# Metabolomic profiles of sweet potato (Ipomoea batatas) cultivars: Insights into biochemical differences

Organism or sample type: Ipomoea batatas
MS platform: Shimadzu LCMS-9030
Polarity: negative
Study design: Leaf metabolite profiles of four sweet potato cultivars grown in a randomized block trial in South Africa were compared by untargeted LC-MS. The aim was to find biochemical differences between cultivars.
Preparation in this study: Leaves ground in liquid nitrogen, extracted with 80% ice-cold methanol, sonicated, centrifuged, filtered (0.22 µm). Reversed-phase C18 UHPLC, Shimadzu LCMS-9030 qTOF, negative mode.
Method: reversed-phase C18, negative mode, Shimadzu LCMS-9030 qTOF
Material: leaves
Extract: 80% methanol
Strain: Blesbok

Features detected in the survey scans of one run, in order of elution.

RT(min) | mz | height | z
6.54 | 679.205 | 1.0e3 | -
6.54 | 649.266 | 8.3e2 | -
6.54 | 560.023 | 2.5e3 | -
6.54 | 725.207 | 9.2e2 | -
6.54 | 643.257 | 8.0e2 | -
6.55 | 542.251 | 1.3e3 | -
6.55 | 559.223 | 9.0e2 | -
6.55 | 759.164 | 9.0e2 | -
6.55 | 562.984 | 8.6e2 | -
6.55 | 559.559 | 2.5e3 | -
6.55 | 738.228 | 2.4e3 | 1
6.55 | 559.619 | 1.7e3 | -
6.55 | 677.204 | 1.7e3 | 1
6.55 | 630.304 | 1.5e3 | 1
6.55 | 563.136 | 1.0e3 | -
6.56 | 776.357 | 1.4e3 | -
6.56 | 773.373 | 1.7e3 | -
6.56 | 365.253 | 8.3e2 | -
6.56 | 723.680 | 8.2e2 | -
6.56 | 559.760 | 1.2e3 | -
6.57 | 775.353 | 3.0e3 | -
6.57 | 777.300 | 1.5e3 | -
6.57 | 776.181 | 1.2e3 | -
6.57 | 635.249 | 8.7e2 | -
6.57 | 759.359 | 8.1e2 | -
6.57 | 740.372 | 8.0e2 | -
6.57 | 415.146 | 7.9e2 | -
6.57 | 781.341 | 1.1e3 | -
6.57 | 559.917 | 1.2e3 | -
6.57 | 562.540 | 8.5e2 | -
6.58 | 364.250 | 2.5e3 | -
6.58 | 535.314 | 1.9e3 | 1
6.58 | 634.247 | 1.7e3 | -
6.58 | 823.435 | 1.6e3 | -
6.58 | 596.284 | 1.1e3 | -
6.58 | 779.306 | 1.0e3 | -
6.58 | 559.970 | 1.3e3 | -
6.58 | 627.214 | 9.4e2 | -
6.58 | 560.126 | 9.7e2 | -
6.59 | 297.244 | 1.7e3 | -
